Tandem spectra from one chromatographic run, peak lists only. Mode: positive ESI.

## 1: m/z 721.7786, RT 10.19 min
strong (>30%): 721.778
weak (<5%): 108.081 117.085 157.112 175.124 255.141 381.218 388.219 395.231 405.224 417.239 424.245 431.250 447.267 453.271 475.778 488.280 504.298 505.304 511.309 533.318 540.318 591.368 593.355 651.389 667.376 672.746 673.081 673.418 673.749 695.416 702.433 718.115 719.780

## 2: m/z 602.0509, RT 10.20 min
strong (>30%): 117.085 175.123 186.115 313.180 331.188 342.203 351.203 371.218 380.225 389.228 409.246 429.255 438.261 438.764 447.268 448.269 467.282 467.783 496.303 496.805 505.308 563.346
medium (5-30%): 233.160 255.139 380.726 387.211 400.234 400.745 409.748 445.253 506.315 516.317 525.318 525.826 545.339 583.354

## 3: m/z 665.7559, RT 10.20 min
strong (>30%): 133.077 157.093 165.091 191.115 233.160 347.185 351.205 359.203 371.220 380.223 388.719 389.227 405.222 409.241 409.745 417.241 418.252 419.239 437.254 438.259 438.764 446.260 446.759 447.268 463.261 467.283 475.278 475.783 504.297 504.791 505.305 525.823 563.339 609.379 637.384 664.067

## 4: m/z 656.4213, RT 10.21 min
strong (>30%): 108.079 115.068 117.084 313.181 361.201 366.207 371.218 375.215 389.228 395.227 395.728 419.238 424.251 424.747 433.254 438.265 447.268 453.270 482.284 482.790 491.293 505.307 511.308 535.313 563.343 593.354 609.375 621.383 651.393 652.396 653.389 653.743

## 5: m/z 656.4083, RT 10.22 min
strong (>30%): 115.065 117.082 313.174 361.196 366.200 371.208 380.218 389.221 395.221 409.232 419.233 424.239 438.254 447.261 453.256 453.757 477.265 482.277 505.300 511.799 535.305 540.317 563.337 593.341 609.369 609.700 621.372 651.378 652.385 653.383 653.735

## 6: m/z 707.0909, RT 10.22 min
strong (>30%): 707.091
weak (<5%): 108.080 115.067 117.084 359.189 361.186 366.197 380.212 388.208 395.221 410.223 419.229 446.253 447.260 453.255 467.277 482.277 491.276 533.299 535.313 621.371 651.384 658.060 658.395 658.729 659.061 675.142 679.414 687.405 687.743 688.080 702.472

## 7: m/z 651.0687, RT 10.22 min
strong (>30%): 89.054 117.083 147.087 175.119 313.175 361.191 366.202 371.211 380.216 380.716 389.222 395.221 409.232 419.230 424.239 424.739 431.250 433.245 438.253 438.753 447.262 448.264 453.257 453.755 467.276 467.783 477.273 482.276 483.281 489.285 496.294 505.304 511.297 511.803 540.309 649.378

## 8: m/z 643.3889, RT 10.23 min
strong (>30%): 643.387
weak (<5%): 108.078 115.066 157.112 331.188 361.191 373.705 380.216 389.218 402.225 431.248 433.244 438.253 445.242 447.257 460.265 468.285 491.282 492.291 506.297 547.331 563.338 607.369 621.378 641.870

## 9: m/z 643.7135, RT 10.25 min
strong (>30%): 643.713
weak (<5%): 87.036 117.080 175.119 186.107 233.153 313.169 351.192 373.202 375.200 380.209 389.214 390.221 402.226 409.230 409.734 431.242 433.241 438.244 447.257 460.258 489.273 491.275 496.292 505.291 518.290 563.324 621.365

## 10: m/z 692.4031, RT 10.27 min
strong (>30%): 692.403
weak (<5%): 108.077 115.064 117.080 133.077 175.114 177.106 233.152 373.197 389.212 424.227 431.240 438.244 438.746 446.238 475.255 505.289 525.299 533.793 534.301 563.320 576.848 607.347 643.372 643.698 644.038 644.377 675.373 689.701

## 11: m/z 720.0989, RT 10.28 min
strong (>30%): 133.074 186.103 313.167 377.181 380.209 381.196 389.213 402.214 403.209 403.710 432.229 433.237 438.750 447.251 461.248 461.752 467.263 490.264 490.766 505.287 519.279 548.300 563.326 577.320 621.361 679.396 716.409 716.743 717.074 717.409

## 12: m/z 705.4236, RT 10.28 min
strong (>30%): 103.067 117.080 347.168 351.192 352.178 375.198 381.200 389.211 391.196 409.226 435.221 438.244 439.237 439.736 447.249 468.256 497.271 503.267 505.285 526.291 563.320 621.357 623.336 658.046 658.383 658.715 679.394 681.379 701.732 702.062 702.405

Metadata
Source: Mus musculus
MS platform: maXis
Treatment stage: Post-treatment
Treatment: drinking water only (control)
Material: feces
Time: day after treatment: d8
Method: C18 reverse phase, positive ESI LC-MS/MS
